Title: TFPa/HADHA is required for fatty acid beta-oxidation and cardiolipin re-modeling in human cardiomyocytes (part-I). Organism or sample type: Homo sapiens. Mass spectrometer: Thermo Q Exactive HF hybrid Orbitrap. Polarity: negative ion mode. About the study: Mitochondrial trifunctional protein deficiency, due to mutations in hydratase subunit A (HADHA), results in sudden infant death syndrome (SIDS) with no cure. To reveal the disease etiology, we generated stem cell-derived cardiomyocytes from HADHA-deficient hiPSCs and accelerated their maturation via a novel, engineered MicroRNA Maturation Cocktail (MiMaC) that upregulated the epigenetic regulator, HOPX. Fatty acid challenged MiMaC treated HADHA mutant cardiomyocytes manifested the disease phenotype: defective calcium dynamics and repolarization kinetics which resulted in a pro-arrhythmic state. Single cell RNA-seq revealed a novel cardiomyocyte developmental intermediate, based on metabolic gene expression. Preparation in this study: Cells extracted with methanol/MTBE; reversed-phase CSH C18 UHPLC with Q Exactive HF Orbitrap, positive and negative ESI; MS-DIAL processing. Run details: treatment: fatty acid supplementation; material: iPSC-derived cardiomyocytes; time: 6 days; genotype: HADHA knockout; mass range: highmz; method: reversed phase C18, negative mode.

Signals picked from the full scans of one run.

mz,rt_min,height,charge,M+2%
1383.5534,6.59,3.3e4,1,-
1822.3541,6.59,3.2e4,1,-
1681.3408,6.59,3.0e4,1,81
1978.4428,6.59,2.2e4,-,-
1528.2648,6.59,2.1e4,1,52
1763.3509,6.59,1.9e4,1,-
1475.1602,6.59,1.7e4,-,-
1743.3366,6.59,9.1e4,1,50
1700.3290,6.59,6.2e4,1,63
1716.3269,6.59,5.4e4,-,-
1648.3389,6.59,5.2e4,-,-
1729.3295,6.59,5.1e4,-,-
1513.2481,6.59,4.4e4,1,-
1808.3416,6.59,4.2e4,1,66
1650.2550,6.59,3.9e4,1,-
1730.3098,6.59,3.5e4,-,-
1598.3340,6.59,3.2e4,1,36
1333.1504,6.59,2.9e4,1,41
1794.3265,6.59,2.8e4,1,86
1782.3394,6.59,2.2e4,1,-
1758.3276,6.59,2.1e4,1,79
1369.5429,6.59,2.0e4,-,-
1608.2940,6.59,4.0e4,-,-
1703.2967,6.59,2.1e4,-,-
1811.3119,6.60,1.9e4,-,-
1784.3159,6.60,2.1e4,-,-
1748.3244,6.60,1.9e4,-,-
1798.3139,6.60,1.8e4,1,81
1717.3233,6.61,5.3e4,1,75
1626.2215,6.61,2.5e4,1,-
1731.3141,6.61,2.2e4,1,-
1825.3360,6.61,2.1e4,1,-
1691.3127,6.61,2.1e4,-,-
1693.2752,6.61,1.9e4,-,-
1704.2873,6.61,1.9e4,1,-
1812.3095,6.61,1.8e4,-,-
1665.3112,6.61,1.7e4,-,-
1556.2881,6.61,2.2e4,-,-
1652.2347,6.61,2.0e4,-,-
1692.2820,6.61,2.1e4,-,-
1436.2050,6.62,1.6e4,1,50
1237.7647,6.64,1.8e4,1,-
1213.7663,6.65,8.8e4,-,-
1214.7697,6.66,6.3e4,-,-
1593.2705,6.69,3.1e4,-,-
1595.2769,6.69,2.0e4,1,-
1217.7982,6.73,7.5e4,1,28
1239.7803,6.73,2.8e4,1,-
1576.1667,6.78,8.8e4,-,-
1593.2707,6.80,1.1e5,1,108
1554.1859,6.80,1.1e5,1,47
1364.8875,6.80,8.9e4,1,18
1577.1698,6.80,8.0e4,1,22
1423.9105,6.80,6.3e4,-,-
1642.1303,6.80,5.1e4,1,94
1666.1735,6.80,5.0e4,-,-
1580.1992,6.80,4.7e4,-,-
1582.2640,6.80,3.7e4,1,-
1661.1564,6.80,3.2e4,1,39
1677.2840,6.80,2.6e4,1,60
1671.1539,6.80,2.4e4,1,-
1425.9142,6.80,2.3e4,-,-
1608.2790,6.80,2.2e4,-,-
1410.8934,6.80,2.2e4,-,-
1427.1304,6.80,2.2e4,1,56
1569.2703,6.81,4.3e4,1,49
1651.2419,6.81,2.0e4,1,-
1363.8840,6.81,1.1e5,-,-
1667.1761,6.81,5.0e4,1,-
1424.9120,6.81,4.6e4,-,-
1409.8899,6.81,2.6e4,-,-
1609.2819,6.81,1.8e4,-,-
1672.2725,6.82,5.8e4,1,69
1581.2011,6.82,4.5e4,-,-
1602.1806,6.82,3.7e4,1,61
1400.1795,6.82,3.0e4,1,38
1660.1567,6.82,2.9e4,-,-
1648.2524,6.82,2.7e4,1,-
1568.2660,6.82,2.0e4,-,-
1706.1652,6.82,1.7e4,1,69
1625.1673,6.82,1.7e4,1,-
1402.8688,6.83,5.8e4,-,-
1341.8812,6.83,4.3e4,-,-
1646.2552,6.83,4.1e4,1,71
1481.9081,6.83,3.1e4,-,-
1650.2372,6.83,2.7e4,-,-
1622.2109,6.83,1.8e4,1,92
1426.8877,6.83,1.8e4,-,-
1755.2769,6.83,1.9e4,-,-
1401.8655,6.84,1.2e5,-,-
1405.8572,6.84,9.8e4,1,39
1479.8968,6.84,8.3e4,1,-
1377.8500,6.84,6.6e4,1,9
1455.8523,6.84,6.2e4,-,-
1457.8514,6.84,4.6e4,1,-
1452.8661,6.84,4.4e4,1,18
1396.8302,6.84,3.6e4,-,-
1501.8792,6.84,3.3e4,-,-
1482.8723,6.84,2.8e4,1,33
1442.8464,6.84,2.3e4,1,41
1403.8722,6.84,1.8e4,1,-
1431.8017,6.84,1.8e4,1,-
1359.8497,6.84,5.2e4,1,31
1421.8813,6.84,5.7e4,1,-
1451.8631,6.84,5.6e4,-,-
1395.8275,6.84,4.6e4,-,-
1487.8623,6.84,2.8e4,1,40
1459.8357,6.84,2.0e4,1,26
1435.8434,6.84,1.7e4,1,-
1456.8555,6.85,4.7e4,-,-
1502.8834,6.85,2.8e4,1,-
1441.8446,6.85,3.1e4,-,-
1433.8009,6.85,1.8e4,1,-
1216.7911,7.03,3.4e4,1,-
1237.2833,7.04,4.5e4,1,-
1276.8172,7.04,3.9e4,1,-
1262.8000,7.04,2.8e4,1,-
1264.3019,7.04,5.6e4,1,-
1240.2820,7.04,5.2e4,1,-
1269.3001,7.04,1.8e4,1,27
1239.2822,7.05,6.6e4,-,-
1267.3014,7.05,4.9e4,1,-
1242.2802,7.05,2.5e4,-,-
1247.3123,7.05,3.4e4,1,-
1220.1522,7.08,1.7e4,1,-
1349.1844,7.08,2.5e4,1,42
1536.1739,7.08,2.9e4,1,54
1514.1924,7.08,2.9e4,1,48
1215.7837,7.08,2.4e4,-,-
1219.8163,7.15,1.7e4,1,-
1573.2978,7.20,2.1e4,-,-
1715.4165,7.21,2.0e4,1,-
1574.3032,7.22,1.7e4,-,-
1756.3899,7.23,9.1e4,1,66
1770.4108,7.23,5.9e4,1,86
1597.3006,7.23,5.3e4,1,64
1855.3886,7.23,2.0e4,1,68
1543.2947,7.23,2.0e4,1,56
1712.3835,7.23,2.0e4,-,-
1714.3999,7.23,1.9e4,-,-
1824.3695,7.23,1.9e4,1,67
1664.3573,7.23,8.5e4,1,91
1266.1462,7.23,5.4e4,1,40
1746.3659,7.23,3.1e4,1,-
1775.3796,7.23,2.4e4,1,44
1710.3863,7.23,2.3e4,-,-
1628.3784,7.23,1.7e4,1,59
1838.3941,7.23,3.2e4,1,79
1742.3741,7.23,2.8e4,1,-
1751.3438,7.23,2.0e4,1,-
1348.1499,7.23,1.7e4,1,48
1713.3697,7.24,2.0e4,-,-
1774.3864,7.24,3.6e4,-,-
1711.3886,7.24,2.8e4,-,-
1854.3886,7.24,1.7e4,-,-
1411.9313,7.39,2.0e4,-,-
1412.9346,7.40,1.7e4,-,-
1365.8990,7.46,1.7e4,-,-
1330.2138,7.46,1.3e5,1,74
1294.2377,7.47,7.5e4,1,51
1354.2584,7.47,3.3e4,1,50
1333.2177,7.47,5.3e4,1,-
1437.9467,7.47,3.9e4,-,-
1304.1985,7.48,6.1e4,-,-
1268.2221,7.48,3.7e4,1,41
1438.9499,7.49,3.3e4,-,-
1305.2023,7.49,5.7e4,1,46
1322.3309,7.49,4.3e4,1,89
1321.3301,7.49,3.2e4,-,-
1339.3209,7.50,6.4e4,1,76
1311.3014,7.50,2.8e4,-,-
1325.3281,7.50,2.3e4,-,-
1338.3202,7.50,4.6e4,-,-
1312.3021,7.50,3.8e4,1,108
1463.9636,7.59,4.5e4,1,49
1367.9052,7.59,5.6e4,-,-
1485.9449,7.59,1.9e4,1,-
1390.8901,7.59,1.9e4,-,-
1368.9084,7.60,5.1e4,1,-
1389.8869,7.60,2.3e4,-,-
1417.9154,7.66,1.7e4,-,-
1415.8994,7.69,2.4e4,-,-
1444.9376,7.69,1.7e4,-,-
1393.9207,7.71,6.4e4,-,-
1394.9241,7.73,5.4e4,1,18
1416.9052,7.73,2.2e4,-,-
1470.9546,7.76,7.4e4,1,-
1491.9321,7.76,3.1e4,1,41
1439.9645,7.83,3.3e4,1,-
1407.9385,7.88,1.7e4,-,-
1343.9052,7.90,4.1e4,-,-
1412.3411,7.91,5.6e4,-,-
1413.3416,7.92,8.2e4,1,85
1385.3211,7.92,3.9e4,1,-
1487.9615,7.92,3.7e4,1,-
1344.9087,7.92,3.5e4,-,-
1396.3507,7.92,2.6e4,1,-
1395.3501,7.92,1.8e4,-,-
1465.9796,7.93,9.0e4,1,-
1442.9202,7.93,5.2e4,-,-
1398.3484,7.93,2.3e4,1,-
1391.9020,7.96,1.1e5,1,-
1433.9566,7.96,2.2e4,1,47
1517.9499,7.98,4.4e4,1,-
1372.9292,7.98,3.9e4,-,-
1499.9150,8.00,1.2e5,1,-
1475.8762,8.00,1.2e5,1,73
1525.8915,8.00,3.9e4,1,60
1557.8718,8.00,3.3e4,1,-
1576.9186,8.00,3.2e4,-,-
1550.9431,8.00,3.0e4,-,-
1568.9089,8.00,2.7e4,-,-
1521.8941,8.00,2.6e4,-,-
1533.8348,8.00,2.5e4,1,-
1491.9998,8.00,2.4e4,1,-
1262.3243,8.00,1.7e4,1,79
1582.9341,8.00,4.8e4,-,-
1480.9048,8.00,4.6e4,1,-
1478.8719,8.00,4.4e4,-,-
1543.9597,8.00,2.6e4,1,-
1559.8745,8.01,2.5e4,-,-
1486.9077,8.01,3.9e4,-,-
1479.8846,8.01,2.6e4,-,-
1535.8272,8.01,1.9e4,-,-
1439.8961,8.02,6.3e4,1,-
1567.9052,8.02,3.2e4,-,-
1597.8969,8.02,1.7e4,-,-
1609.8682,8.02,1.6e4,-,-
1581.9273,8.03,6.1e4,-,-
1636.8874,8.03,3.0e4,1,38
1396.7357,8.03,2.2e4,-,-
1396.1371,8.03,2.0e4,1,-
1433.8803,8.03,1.8e4,1,-
1660.9033,8.03,1.8e4,-,-
1577.9458,8.05,1.2e5,-,-
1579.9220,8.05,1.1e5,-,-
1551.9062,8.05,1.1e5,-,-
1522.9888,8.05,8.2e4,-,-
1657.9517,8.05,4.1e4,-,-
1588.8856,8.05,3.9e4,-,-
1590.8896,8.05,2.4e4,-,-
1660.9222,8.05,2.3e4,-,-
1631.9195,8.05,2.3e4,1,-
1653.9370,8.05,2.2e4,1,-
1706.9103,8.05,2.1e4,1,-
1715.9000,8.05,2.0e4,1,-
1518.8524,8.05,1.8e4,-,-
1638.9111,8.05,1.7e4,1,-
1628.8969,8.05,1.7e4,-,-
1571.9492,8.05,5.1e4,-,-
1597.9340,8.05,4.3e4,1,-
1663.9076,8.05,2.8e4,-,-
1614.8964,8.05,2.6e4,-,-
1644.9387,8.05,2.5e4,-,-
1617.9203,8.05,2.2e4,1,-
1502.9937,8.05,2.2e4,-,-
1591.9160,8.06,2.8e4,-,-
1674.9351,8.06,2.6e4,-,-
1279.9958,8.06,2.2e4,-,-
1574.9048,8.06,1.9e4,-,-
1552.9089,8.06,1.1e5,1,-
1569.9468,8.06,1.0e5,1,-
1585.8862,8.06,8.0e4,-,-
1588.8996,8.06,6.1e4,-,-
1580.9261,8.06,5.9e4,-,-
1559.8486,8.06,5.7e4,-,-
1604.9363,8.06,5.4e4,1,-
1483.9189,8.06,5.0e4,1,104
1683.9272,8.06,4.5e4,-,-
1510.9280,8.06,4.4e4,-,-
1400.9513,8.06,4.1e4,-,-
1466.4335,8.06,4.0e4,-,-
1658.9582,8.06,4.0e4,1,-
1561.8506,8.06,3.9e4,1,-
1538.8941,8.06,3.8e4,1,-
1472.7501,8.06,3.3e4,-,-
1690.9389,8.06,3.2e4,-,-
1643.9386,8.06,3.1e4,-,-
1705.9109,8.06,3.0e4,-,-
1679.9575,8.06,2.9e4,-,-
1473.1423,8.06,2.9e4,-,-
1564.8827,8.06,2.6e4,-,-
1487.9036,8.06,2.5e4,-,-
1489.8111,8.06,2.2e4,-,-
1620.8883,8.06,2.2e4,-,-
1684.9525,8.06,2.1e4,-,-
1593.9216,8.07,1.3e5,1,63
1460.9045,8.07,1.2e5,1,-
1583.8891,8.07,1.0e5,-,-
1513.9263,8.07,1.0e5,-,-
1515.9293,8.07,7.9e4,1,-
1541.9047,8.07,7.3e4,1,-
1422.2160,8.07,6.6e4,-,-
1421.6822,8.07,5.8e4,-,-
1441.4233,8.07,5.5e4,2,-
1561.9367,8.07,5.2e4,1,-
1524.8804,8.07,5.0e4,-,-
1676.9242,8.07,4.5e4,-,-
1543.8559,8.07,4.2e4,-,-
1624.9059,8.07,4.0e4,1,92
1545.8716,8.07,4.0e4,-,-
1550.9162,8.07,3.8e4,-,-
1423.7473,8.07,6.8e4,-,-
1535.9237,8.07,3.4e4,-,-
1479.9809,8.07,2.9e4,-,-
1711.9105,8.07,2.8e4,-,-
1678.9269,8.07,1.8e4,-,-
1651.9415,8.07,3.7e4,1,-
1540.8929,8.07,3.5e4,-,-
1665.8978,8.07,2.8e4,-,-
1563.8628,8.07,2.8e4,-,-
1634.9042,8.07,2.8e4,-,-
1546.8725,8.08,2.6e4,-,-
1496.8724,8.08,2.2e4,-,-
1422.7870,8.08,9.6e4,1,-
1603.9297,8.08,7.8e4,-,-
1586.8700,8.08,6.2e4,-,-
1560.8513,8.08,5.0e4,-,-
1661.9113,8.08,4.3e4,1,-
1537.8907,8.08,3.1e4,-,-
1670.9111,8.08,2.8e4,-,-
1642.8735,8.08,2.4e4,-,-
1675.9234,8.09,4.2e4,-,-
1633.9104,8.09,3.7e4,-,-
1613.8913,8.09,3.5e4,-,-
1616.9013,8.09,3.2e4,-,-
1677.9329,8.09,3.1e4,-,-
1477.9797,8.09,2.2e4,-,-
1459.9006,8.09,1.2e5,-,-
1587.8901,8.09,7.9e4,-,-
1610.9119,8.09,7.8e4,-,-
1509.9267,8.09,6.1e4,-,-
1623.9038,8.09,5.7e4,-,-
1544.8612,8.09,4.5e4,-,-
1669.9016,8.09,3.8e4,-,-
1514.9280,8.09,3.6e4,-,-
1605.8962,8.09,3.4e4,1,-
1666.8992,8.09,3.1e4,-,-
1406.9268,8.09,3.0e4,-,-
1429.9654,8.09,2.9e4,-,-
1692.9037,8.09,2.7e4,-,-
1584.8926,8.10,8.3e4,-,-
1534.9153,8.10,3.1e4,-,-
1609.9144,8.10,7.9e4,-,-
1573.9202,8.10,6.8e4,1,-
1611.9122,8.10,6.5e4,1,-
1557.9349,8.10,6.1e4,-,-
1379.9900,8.10,3.6e4,-,-
1463.9157,8.10,3.2e4,-,-
1630.9226,8.11,4.2e4,-,-
1572.8951,8.11,2.9e4,-,-
1522.8839,8.11,6.0e4,1,-
1637.9313,8.11,3.8e4,-,-
1392.9036,8.11,3.6e4,-,-
1455.4376,8.12,5.4e4,-,-
1573.9400,8.12,7.5e4,1,-
1405.9171,8.12,4.7e4,-,-
1540.9524,8.12,4.4e4,-,-
1384.9422,8.13,5.9e4,-,-
1517.7185,8.13,5.2e4,-,-
1454.4316,8.13,8.3e4,-,-
1635.9518,8.13,5.8e4,-,-
1447.6295,8.14,1.2e5,-,-
1464.2575,8.14,9.4e4,-,-
1550.8953,8.14,8.9e4,-,-
1383.9365,8.14,6.9e4,-,-
1460.4581,8.14,6.0e4,-,-
1595.9784,8.14,4.9e4,-,-
1471.4410,8.14,3.0e4,-,-
1567.9208,8.14,9.5e4,-,-
1476.9177,8.15,6.1e4,1,-
1530.9465,8.15,9.9e4,-,-
1488.9243,8.15,8.8e4,-,-
1475.9331,8.16,2.8e4,-,-
1391.8967,8.16,4.7e4,-,-
1523.9982,8.16,1.2e5,1,-
1448.2990,8.17,1.2e5,-,-
1563.8992,8.17,1.0e5,-,-
1450.7593,8.17,9.5e4,-,-
1469.4406,8.17,9.5e4,-,-
1568.9269,8.17,8.2e4,-,-
1383.8456,8.17,7.3e4,-,-
1382.9066,8.17,7.2e4,-,-
1518.7958,8.17,6.7e4,-,-
1459.4489,8.17,7.9e4,2,-
1597.9755,8.18,5.6e4,-,-
1382.9560,8.18,5.9e4,-,-
1460.9547,8.18,5.1e4,-,-
1464.2648,8.18,5.0e4,-,-
1455.9806,8.19,3.7e4,-,-
1614.9076,8.19,7.7e4,-,-
1560.9170,8.19,4.1e4,-,-
1369.9134,8.19,3.6e4,-,-
1606.9227,8.19,3.2e4,-,-
1420.9427,8.19,2.5e4,-,-
1570.8812,8.20,6.3e4,-,-
1565.9039,8.20,5.5e4,-,-
1471.4406,8.20,4.1e4,-,-
1534.9437,8.20,1.1e5,-,-
1613.9155,8.20,8.8e4,-,-
